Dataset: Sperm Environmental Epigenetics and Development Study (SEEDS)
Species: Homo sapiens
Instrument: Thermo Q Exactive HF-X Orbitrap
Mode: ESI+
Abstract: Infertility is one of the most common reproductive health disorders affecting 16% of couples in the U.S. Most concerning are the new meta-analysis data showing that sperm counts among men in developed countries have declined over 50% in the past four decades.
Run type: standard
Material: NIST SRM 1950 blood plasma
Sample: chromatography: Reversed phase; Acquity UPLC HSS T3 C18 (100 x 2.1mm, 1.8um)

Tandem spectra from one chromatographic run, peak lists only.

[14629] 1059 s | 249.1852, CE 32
mass | int
86.0988 | 8
115.0758 | 9
143.0000 | 10
146.0214 | 9
146.9742 | 21
147.9904 | 28
161.0955 | 10
163.0393 | 13
189.0055 | 13
217.0079 | 14
217.1272 | 13
227.9526 | 22
233.1532 | 79
249.1864 | 999

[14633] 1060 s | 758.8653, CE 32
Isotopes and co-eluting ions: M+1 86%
mass | int
86.0971 | 149
104.1070 | 67
124.9998 | 78
184.0737 | 999
184.1092 | 69
185.0771 | 54
186.0788 | 55
291.8055 | 40
306.9477 | 40
439.9211 | 119
448.5330 | 41
598.8828 | 62

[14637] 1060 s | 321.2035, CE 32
mass | int
70.9418 | 80
72.9372 | 85
84.9371 | 117
102.9474 | 90
188.8792 | 283
203.8671 | 78
204.8727 | 390
205.8804 | 105
206.8888 | 590
218.8920 | 118
219.8706 | 79
220.8670 | 159
221.8824 | 129
222.8831 | 438
232.8666 | 87
250.8776 | 89
288.9339 | 95
289.1815 | 130
292.9566 | 69
306.9409 | 649
307.9424 | 109
321.2025 | 999

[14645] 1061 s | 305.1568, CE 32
mass | int
51.9403 | 77
67.9350 | 125
84.9377 | 33
102.9476 | 25
184.8630 | 26
201.8652 | 134
202.8734 | 326
203.8798 | 94
216.8905 | 46
217.8567 | 28
218.8682 | 373
219.8754 | 145
220.8839 | 490
221.8852 | 52
230.8674 | 43
232.8846 | 29
234.9002 | 91
242.9050 | 65
272.9514 | 26
277.8510 | 22
290.9623 | 136
305.1578 | 999

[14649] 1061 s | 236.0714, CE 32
mass | int
51.9401 | 163
80.9480 | 146
82.9451 | 132
83.9296 | 189
90.9764 | 109
105.0337 | 111
106.9636 | 173
107.9614 | 999
108.9585 | 307
119.9515 | 125
125.9714 | 319
127.9670 | 146
130.9431 | 176
174.0058 | 815
175.9970 | 214
176.0225 | 388
181.9250 | 100
189.9572 | 128
207.9671 | 216
208.0470 | 152
221.9542 | 147
222.0305 | 93

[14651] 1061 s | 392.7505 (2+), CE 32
mass | int
60.0808 | 28
67.0544 | 25
81.0690 | 26
86.0964 | 151
95.0854 | 23
125.0004 | 60
149.0236 | 25
149.0594 | 39
184.0734 | 999
185.0757 | 39
259.0007 | 79
262.2508 | 93
264.2666 | 36
270.2758 | 27
335.1669 | 28
383.2467 | 72
383.7443 | 374
384.2457 | 143
392.7509 | 72
450.2945 | 22
476.3051 | 26
582.4048 | 23

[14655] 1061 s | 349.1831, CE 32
mass | int
64.9777 | 8
80.9479 | 10
139.0157 | 19
139.0407 | 9
196.9731 | 11
200.8794 | 41
201.8857 | 13
216.8763 | 43
216.9143 | 9
218.8899 | 31
272.9823 | 77
302.9453 | 37
320.9607 | 50
349.1826 | 999

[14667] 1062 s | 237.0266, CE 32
mass | int
71.0490 | 176
73.0470 | 189
76.9323 | 88
82.9440 | 83
91.0573 | 60
93.9347 | 68
94.9423 | 82
106.9436 | 342
107.0519 | 134
108.9592 | 727
122.9745 | 65
148.9730 | 76
150.9883 | 79
161.0099 | 70
177.0062 | 68
191.0231 | 127
204.9995 | 95
207.0278 | 80
207.0673 | 221
209.0295 | 108
222.9557 | 118
223.0634 | 999

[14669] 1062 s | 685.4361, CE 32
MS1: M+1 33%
mass | int
184.0726 | 14
187.7926 | 13
264.2674 | 22
265.2729 | 23
685.4343 | 999

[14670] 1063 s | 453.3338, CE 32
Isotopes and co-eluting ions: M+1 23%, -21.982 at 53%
mass | int
187.0366 | 999
453.3354 | 377

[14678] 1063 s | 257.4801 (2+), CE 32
mass | int
51.9398 | 92
67.9352 | 104
80.9479 | 230
125.0261 | 207
140.0698 | 190
180.9599 | 579
194.9771 | 284
196.9563 | 668
197.9559 | 90
199.8729 | 124
200.8976 | 104
202.8848 | 317
203.8824 | 135
210.9719 | 999
214.9657 | 95
217.8807 | 371
218.8801 | 285
219.8813 | 190
224.9883 | 310
227.4526 | 135
236.4571 | 117
242.9997 | 157

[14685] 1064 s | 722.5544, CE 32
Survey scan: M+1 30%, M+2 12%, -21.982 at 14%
mass | int
184.0738 | 7
203.0521 | 8
542.4908 | 8
560.5100 | 7
722.5543 | 999

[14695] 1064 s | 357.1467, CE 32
mass | int
58.0649 | 145
80.9465 | 194
84.9361 | 167
86.0950 | 174
100.1107 | 437
201.8632 | 142
202.8731 | 999
203.8758 | 164
216.8902 | 136
218.8687 | 526
220.8849 | 581
230.8696 | 126
260.9290 | 159
278.9367 | 467
283.2623 | 260
284.2644 | 140
290.9636 | 675
296.9518 | 780
308.9745 | 781
310.9629 | 233
314.9577 | 377
346.9059 | 164

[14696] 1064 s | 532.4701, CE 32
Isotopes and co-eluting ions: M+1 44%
mass | int
60.4548 | 58
68.5452 | 67
112.6452 | 57
302.7935 | 133
532.4762 | 999

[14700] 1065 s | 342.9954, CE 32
mass | int
57.0700 | 33
69.0696 | 16
71.0855 | 23
80.9480 | 20
81.0701 | 10
83.0856 | 15
85.1007 | 15
95.0858 | 18
190.0052 | 11
200.8792 | 12
240.2333 | 26
276.9487 | 18
283.2632 | 999
284.2663 | 194
294.9602 | 19
312.9730 | 11

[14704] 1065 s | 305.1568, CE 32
mass | int
51.9403 | 66
67.9349 | 129
84.9380 | 39
102.9473 | 28
184.8637 | 22
201.8660 | 133
202.8732 | 326
203.8795 | 102
216.8889 | 51
217.8560 | 37
218.8681 | 406
219.8749 | 131
220.8837 | 513
221.8841 | 58
230.8656 | 40
232.8825 | 32
234.8995 | 95
242.9059 | 72
272.9527 | 21
277.8528 | 22
290.9624 | 153
305.1577 | 999

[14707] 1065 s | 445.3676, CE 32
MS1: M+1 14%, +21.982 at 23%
mass | int
57.0703 | 273
69.0700 | 333
71.0859 | 239
81.0698 | 271
83.0855 | 360
85.1010 | 169
95.0855 | 319
97.1012 | 264
107.0855 | 173
109.1014 | 161
111.1170 | 258
123.1162 | 154
139.0757 | 939
149.1320 | 157
151.0758 | 171
163.1472 | 207
165.0587 | 236
165.0876 | 240
193.0864 | 199
289.2877 | 221
307.2999 | 357
445.3720 | 999

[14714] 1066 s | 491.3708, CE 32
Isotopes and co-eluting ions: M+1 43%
mass | int
54.5936 | 36
77.3073 | 24
80.9480 | 63
90.0375 | 24
94.6982 | 27
491.3713 | 999

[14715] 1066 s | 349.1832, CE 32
mass | int
64.9771 | 10
80.9474 | 12
139.0150 | 25
200.8804 | 39
216.8730 | 28
218.8880 | 34
272.9802 | 71
302.8121 | 10
302.9457 | 38
320.9592 | 62
349.1829 | 999

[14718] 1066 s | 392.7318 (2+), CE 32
mass | int
60.0801 | 53
60.3557 | 66
75.2456 | 61
86.0968 | 287
124.9996 | 71
149.0228 | 199
149.0604 | 296
150.0264 | 86
184.0732 | 999
259.0004 | 84
266.9802 | 170
270.2780 | 151
302.7940 | 108
333.2861 | 83
335.1650 | 285
383.2508 | 65
383.7429 | 370
384.2454 | 96
450.2919 | 224
702.0043 | 76
710.6761 | 66

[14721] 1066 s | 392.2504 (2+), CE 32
mass | int
80.9477 | 130
86.0967 | 271
88.0757 | 86
92.4525 | 93
95.0858 | 86
113.9489 | 86
129.9295 | 89
149.0237 | 206
149.0605 | 375
150.0258 | 136
170.4034 | 86
184.0735 | 999
266.9825 | 353
270.2801 | 224
283.9394 | 144
333.2778 | 114
335.1591 | 164
352.6773 | 80
353.1834 | 92
382.7388 | 181
383.7450 | 372
450.2990 | 261

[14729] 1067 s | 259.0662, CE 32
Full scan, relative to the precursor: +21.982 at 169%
mass | int
51.9402 | 27
67.9350 | 43
80.9476 | 31
82.9443 | 25
167.0189 | 100
170.1178 | 35
183.0160 | 48
185.0297 | 318
197.0293 | 145
201.0257 | 74
201.8641 | 84
202.8770 | 22
203.8811 | 26
212.9731 | 25
213.0257 | 28
215.0401 | 982
218.8675 | 154
219.8761 | 136
220.8827 | 54
227.0479 | 80
231.0378 | 68
245.0507 | 999

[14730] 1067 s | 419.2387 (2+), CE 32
mass | int
69.0699 | 56
71.0854 | 151
81.0701 | 59
85.1015 | 103
86.0964 | 535
107.0500 | 71
125.0004 | 213
149.0230 | 291
155.9624 | 99
163.0156 | 192
169.9771 | 57
184.0733 | 618
185.0121 | 54
189.0078 | 60
190.0054 | 55
312.1486 | 56
361.1608 | 55
362.1635 | 202
417.2397 | 119
476.3136 | 999
477.3134 | 200
526.3297 | 86

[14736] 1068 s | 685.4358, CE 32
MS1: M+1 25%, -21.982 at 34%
mass | int
86.0963 | 21
184.0728 | 172
340.2830 | 13
472.9727 | 14
513.3323 | 13
685.4341 | 999

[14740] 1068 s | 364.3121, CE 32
mass | int
80.9478 | 49
90.9770 | 33
158.9639 | 31
198.8817 | 27
200.8575 | 49
201.8659 | 33
202.8734 | 260
209.1324 | 27
210.0781 | 29
213.9036 | 36
216.8905 | 40
218.8680 | 484
218.9106 | 49
220.8838 | 203
230.8686 | 59
251.1818 | 29
269.9656 | 56
308.9384 | 41
318.9172 | 173
336.8383 | 47
336.9311 | 999
364.3066 | 89

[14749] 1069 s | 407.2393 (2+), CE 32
mass | int
71.0734 | 52
86.0964 | 504
95.0859 | 57
125.0000 | 172
155.9621 | 60
163.0156 | 210
171.9935 | 61
184.0735 | 377
186.0101 | 56
189.0057 | 94
190.0031 | 155
226.0415 | 83
240.0550 | 58
312.1485 | 145
337.1686 | 102
338.1654 | 501
339.1680 | 96
417.2415 | 113
476.3136 | 999
477.3171 | 170
502.3313 | 218
503.3332 | 65

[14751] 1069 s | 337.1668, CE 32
mass | int
67.9348 | 165
130.9996 | 162
170.9962 | 325
174.9905 | 341
185.0116 | 383
189.0053 | 779
199.0275 | 202
201.8649 | 204
202.8731 | 678
203.0202 | 313
203.8785 | 178
218.8672 | 894
219.8730 | 215
220.8836 | 740
225.0423 | 404
234.9010 | 161
239.0567 | 231
242.9047 | 209
290.9650 | 543
308.9770 | 692
335.1523 | 212
337.1696 | 999

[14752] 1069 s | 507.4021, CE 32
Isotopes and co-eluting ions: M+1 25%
mass | int
56.3745 | 36
56.3803 | 22
101.4150 | 16
272.1019 | 23
461.7670 | 18
507.4088 | 999

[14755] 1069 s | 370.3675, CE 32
mass | int
57.0701 | 38
95.0852 | 26
184.0747 | 33
202.8734 | 190
218.8686 | 103
220.8825 | 123
286.9317 | 37
292.9202 | 44
304.9407 | 247
310.9314 | 134
311.2110 | 33
311.2944 | 999
322.9522 | 295
324.9473 | 46
328.9404 | 41
335.3855 | 28
335.8926 | 38
336.9702 | 31
338.1647 | 58
342.4013 | 31
342.8913 | 44
370.3649 | 536

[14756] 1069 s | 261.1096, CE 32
mass | int
67.9349 | 280
74.0963 | 252
84.9376 | 183
102.9478 | 182
187.0280 | 163
201.8644 | 161
202.8700 | 354
203.8834 | 155
217.0397 | 446
218.8681 | 286
219.8757 | 351
220.8794 | 999
247.0540 | 500

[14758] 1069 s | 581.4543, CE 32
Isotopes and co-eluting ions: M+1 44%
mass | int
71.0855 | 39
95.0856 | 53
125.8762 | 38
298.0685 | 40
302.2206 | 98
581.4532 | 999

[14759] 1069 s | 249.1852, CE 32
mass | int
60.8933 | 9
96.9378 | 12
146.9752 | 16
147.9910 | 32
161.0973 | 16
175.9844 | 9
189.0073 | 16
209.8802 | 11
217.0074 | 17
218.8663 | 11
227.9540 | 21
233.1532 | 104
235.0162 | 13
249.1862 | 999

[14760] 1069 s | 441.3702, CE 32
mass | int
91.9548 | 129
158.9637 | 145
171.0058 | 213
255.3067 | 120
315.1544 | 999

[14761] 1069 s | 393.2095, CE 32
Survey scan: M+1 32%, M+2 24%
mass | int
57.0700 | 15
86.0958 | 20
95.0845 | 14
149.0593 | 17
184.0730 | 41
266.9831 | 25
349.4131 | 23
393.2069 | 999

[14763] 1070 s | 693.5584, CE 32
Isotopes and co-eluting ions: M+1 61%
mass | int
67.9054 | 49
124.9993 | 51
146.9815 | 121
184.0738 | 513
185.0789 | 124
325.2141 | 652
693.5602 | 999

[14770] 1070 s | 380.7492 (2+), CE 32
mass | int
86.0964 | 153
93.0695 | 33
100.1122 | 209
104.1072 | 60
124.9997 | 60
184.0359 | 49
184.0734 | 999
185.0766 | 34
258.0058 | 36
259.0017 | 105
264.2683 | 57
293.1534 | 113
293.6541 | 32
294.1527 | 97
300.1604 | 61
370.7376 | 51
371.2438 | 150
371.7447 | 335
372.2462 | 123
380.7540 | 134
387.7561 | 36
496.2424 | 78

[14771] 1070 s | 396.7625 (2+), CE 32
mass | int
57.0700 | 33
81.0699 | 28
86.0964 | 123
93.0696 | 28
104.1074 | 33
125.0000 | 51
184.0734 | 999
185.0767 | 36
259.0015 | 96
264.2678 | 52
293.1518 | 175
293.6534 | 55
294.1561 | 141
295.1574 | 28
300.1595 | 58
370.7372 | 58
371.2451 | 237
371.7450 | 386
372.2450 | 184
380.7503 | 92
381.2511 | 35
496.2462 | 57

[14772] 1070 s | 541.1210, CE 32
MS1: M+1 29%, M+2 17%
mass | int
68.9962 | 26
73.8985 | 24
106.9816 | 29
361.3412 | 28
541.1210 | 999

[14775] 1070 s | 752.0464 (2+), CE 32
mass | int
104.1065 | 47
146.9819 | 999
184.0729 | 189
264.2679 | 40
476.7725 | 50
542.4910 | 523
543.4878 | 142
547.4720 | 97
569.4520 | 353
573.4828 | 98
595.4702 | 388
596.4675 | 108
598.8828 | 40
666.4813 | 555
667.4836 | 202
693.4451 | 327
719.4619 | 288
720.4580 | 86
725.5568 | 685
726.5529 | 218
778.5380 | 677
779.5330 | 269

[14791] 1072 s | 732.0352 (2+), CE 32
mass | int
104.1071 | 132
125.0000 | 60
184.0735 | 999
185.0765 | 37
258.0032 | 36
264.2686 | 93
280.2639 | 52
462.7752 | 34
463.2814 | 29
471.7839 | 88
472.2848 | 90
472.7826 | 32
502.4983 | 75
520.5095 | 99
521.2654 | 201
521.5141 | 26
522.2650 | 126
523.2611 | 37
723.0301 | 40
732.0355 | 288
759.4990 | 34
884.4879 | 36

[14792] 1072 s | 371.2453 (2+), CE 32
mass | int
57.0703 | 45
86.0963 | 146
125.0005 | 66
162.9484 | 44
184.0733 | 999
185.0761 | 43
202.8733 | 88
218.8693 | 42
256.0051 | 45
259.0023 | 55
264.2659 | 73
286.9319 | 47
293.1521 | 195
294.1590 | 47
300.1591 | 49
304.9425 | 153
310.9347 | 57
311.2938 | 142
312.2984 | 59
322.9522 | 130
362.2599 | 136
362.7624 | 58

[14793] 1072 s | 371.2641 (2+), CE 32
mass | int
86.0963 | 155
104.1065 | 39
124.9998 | 65
184.0733 | 999
202.8733 | 82
218.8684 | 39
256.0030 | 40
259.0023 | 52
264.2677 | 94
286.9330 | 39
292.9225 | 42
293.1525 | 171
293.6539 | 61
294.1573 | 47
300.1592 | 52
304.9409 | 153
310.9303 | 60
312.2955 | 72
322.9539 | 105
362.2572 | 160
362.7579 | 68
371.2616 | 310

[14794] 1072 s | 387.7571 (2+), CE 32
mass | int
57.0703 | 40
86.0964 | 138
93.0701 | 38
104.1071 | 40
124.9997 | 58
184.0734 | 999
185.0768 | 44
259.0012 | 112
264.2680 | 68
293.1519 | 209
293.6538 | 68
294.1555 | 124
300.1602 | 71
301.1620 | 32
362.2597 | 33
370.7346 | 63
371.2493 | 245
371.7461 | 336
372.2453 | 117
380.7530 | 45
387.7565 | 45
496.2475 | 54

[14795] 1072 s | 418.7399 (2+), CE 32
mass | int
86.0965 | 402
93.0700 | 40
95.0855 | 47
124.9996 | 164
163.0150 | 133
181.0236 | 45
184.0734 | 999
185.0106 | 47
259.0033 | 55
293.1538 | 103
294.1563 | 92
295.1598 | 40
358.1553 | 45
360.1500 | 71
371.2458 | 214
371.7446 | 267
372.2462 | 112
380.2510 | 49
380.7540 | 96
478.3295 | 602
479.3312 | 119
524.3112 | 40

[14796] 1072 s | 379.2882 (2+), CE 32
mass | int
57.0701 | 113
67.0543 | 75
81.0696 | 82
86.0963 | 166
93.0698 | 148
95.0853 | 95
104.1069 | 111
121.1006 | 81
184.0727 | 320
256.0031 | 369
260.1366 | 76
264.2697 | 111
354.2672 | 119
363.2775 | 185
363.7784 | 86
369.7480 | 210
370.2450 | 999
370.7469 | 381
372.2803 | 135
372.7835 | 100
434.1742 | 100
493.2489 | 91

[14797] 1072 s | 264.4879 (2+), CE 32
mass | int
96.9377 | 105
128.9634 | 88
146.9760 | 167
184.0744 | 52
206.8688 | 54
210.8792 | 80
218.4467 | 89
218.9518 | 54
220.4442 | 231
220.9442 | 79
225.4513 | 54
227.4511 | 999
227.9518 | 308
229.4491 | 108
234.4597 | 437
234.9586 | 164
236.4567 | 487
236.9565 | 154
241.8606 | 83
243.4635 | 179
271.9062 | 58
289.9189 | 126

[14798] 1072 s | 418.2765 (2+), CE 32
mass | int
86.0963 | 318
95.0851 | 39
125.0001 | 127
140.9848 | 46
163.0159 | 111
181.0239 | 40
184.0733 | 999
256.0034 | 39
259.0028 | 55
264.2708 | 40
293.1519 | 124
294.1591 | 80
357.1503 | 241
370.7444 | 112
371.2456 | 247
371.7453 | 246
372.2419 | 98
380.2537 | 48
380.7506 | 79
478.3285 | 609
479.3333 | 71
524.3132 | 55

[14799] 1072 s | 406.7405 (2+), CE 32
mass | int
86.0965 | 832
93.0696 | 163
95.0865 | 180
104.1069 | 289
124.9996 | 257
163.0163 | 187
170.9953 | 125
184.0741 | 912
189.0053 | 164
264.2659 | 170
282.0223 | 133
296.0376 | 338
302.7888 | 231
336.1583 | 135
337.1692 | 138
338.1636 | 335
374.2532 | 156
406.7353 | 156
450.2986 | 138
476.3184 | 999
477.3198 | 166
478.3281 | 423

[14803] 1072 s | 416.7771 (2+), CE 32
mass | int
86.0967 | 137
91.0546 | 102
104.1078 | 50
125.0005 | 82
184.0735 | 999
256.0050 | 109
264.2659 | 70
287.1523 | 51
293.1539 | 179
293.6555 | 58
294.1589 | 122
294.6701 | 51
300.1591 | 66
302.7733 | 72
356.1540 | 83
370.2440 | 386
370.7496 | 118
371.2476 | 306
371.7460 | 260
380.2520 | 76
380.7525 | 77
478.3273 | 176

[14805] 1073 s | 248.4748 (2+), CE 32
mass | int
65.3820 | 149
146.9744 | 482
159.0670 | 596
180.8084 | 139
186.0056 | 172
188.0234 | 392
189.0072 | 281
220.4438 | 360
227.4511 | 999
227.9535 | 358
229.4493 | 189
235.0163 | 144
236.4577 | 549
273.8995 | 141
289.9237 | 228
369.8246 | 184

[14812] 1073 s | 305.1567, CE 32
mass | int
51.9402 | 80
67.9350 | 142
84.9374 | 47
102.9479 | 35
183.8550 | 27
184.8635 | 24
200.8594 | 26
201.8650 | 152
202.8731 | 372
203.8790 | 115
216.8882 | 61
217.8568 | 45
218.8679 | 432
219.8747 | 181
220.8837 | 563
221.8841 | 69
230.8668 | 34
232.8831 | 33
234.8994 | 96
242.9048 | 80
290.9620 | 159
305.1573 | 999

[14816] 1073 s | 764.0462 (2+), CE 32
mass | int
125.0005 | 92
146.9820 | 463
184.0733 | 999
184.1087 | 65
464.3171 | 70
521.2630 | 145
522.2686 | 83
526.3353 | 58
542.4902 | 507
543.4937 | 112
580.5110 | 126
619.4725 | 537
620.4750 | 69
666.4796 | 597
667.4904 | 122
704.4838 | 113
725.5549 | 658
726.5551 | 169
743.4533 | 313
768.5526 | 74
802.5341 | 582
803.5262 | 114

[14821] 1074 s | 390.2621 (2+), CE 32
mass | int
69.0701 | 341
81.0702 | 419
86.0969 | 519
108.8118 | 318
113.6274 | 299
144.6235 | 302
144.9962 | 306
172.1078 | 268
184.0738 | 999
269.2359 | 284
282.9396 | 796
296.0386 | 417
300.9478 | 763
301.2053 | 446
331.2654 | 364
376.9297 | 815

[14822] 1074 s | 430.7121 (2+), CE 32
mass | int
86.0964 | 573
95.0861 | 91
98.9857 | 84
125.0001 | 243
150.1363 | 91
158.9658 | 94
163.0169 | 183
165.0927 | 278
184.0139 | 79
184.0740 | 462
214.0069 | 97
311.2943 | 593
334.1706 | 114
335.1682 | 405
358.1725 | 175
359.1667 | 812
430.7172 | 212
443.2556 | 141
502.3314 | 999
503.3239 | 271
526.3318 | 418

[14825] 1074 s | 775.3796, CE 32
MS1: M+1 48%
mass | int
86.0963 | 340
104.1064 | 269
124.9994 | 123
146.9816 | 91
184.0733 | 999
302.7959 | 160
322.8496 | 96
439.9150 | 180

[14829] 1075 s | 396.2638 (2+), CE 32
mass | int
57.0705 | 37
81.0704 | 47
86.0963 | 139
93.0702 | 37
104.1074 | 34
124.9994 | 60
184.0734 | 999
259.0005 | 94
264.2687 | 38
279.1361 | 37
286.1449 | 36
293.1525 | 213
293.6535 | 67
294.1598 | 86
300.1602 | 65
311.2079 | 49
370.7419 | 215
371.2464 | 311
371.7452 | 525
380.7499 | 139
387.7578 | 50
496.2490 | 41

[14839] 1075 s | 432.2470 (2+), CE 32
mass | int
71.0732 | 76
81.0701 | 67
86.0965 | 634
95.0850 | 65
125.0001 | 237
155.9618 | 145
163.0157 | 184
169.9777 | 53
171.9927 | 46
181.0249 | 83
184.0735 | 791
189.0072 | 70
190.0039 | 91
212.0255 | 49
225.0399 | 46
338.1636 | 174
362.1655 | 204
443.2555 | 91
502.3298 | 999
503.3344 | 218
526.3317 | 298
527.3403 | 62

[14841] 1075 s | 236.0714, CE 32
mass | int
51.9402 | 180
75.9358 | 87
83.9301 | 140
101.9404 | 88
105.0335 | 137
106.9432 | 100
106.9646 | 141
107.9616 | 999
108.9592 | 223
118.9432 | 86
119.9509 | 151
125.9720 | 344
127.9677 | 176
130.9433 | 188
174.0063 | 805
175.9982 | 280
176.0229 | 369
189.9578 | 170
193.9993 | 148
207.9685 | 194
208.0463 | 151
221.9544 | 156

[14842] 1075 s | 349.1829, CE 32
mass | int
139.0165 | 11
173.0115 | 13
189.0054 | 10
200.8804 | 52
216.8712 | 47
218.8900 | 37
250.2652 | 9
255.7873 | 9
272.9835 | 74
291.3336 | 9
302.9481 | 51
303.1462 | 17
320.9613 | 60
349.1831 | 999

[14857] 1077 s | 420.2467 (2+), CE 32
mass | int
67.0544 | 58
71.0732 | 56
81.0698 | 82
86.0964 | 516
95.0855 | 71
125.0001 | 176
155.9629 | 63
163.0156 | 182
170.9952 | 61
184.0735 | 589
189.0061 | 105
190.0032 | 140
225.0436 | 78
226.0402 | 62
239.0578 | 51
240.0556 | 66
337.1664 | 147
338.1651 | 480
339.1669 | 98
443.2556 | 93
502.3294 | 999
503.3318 | 230
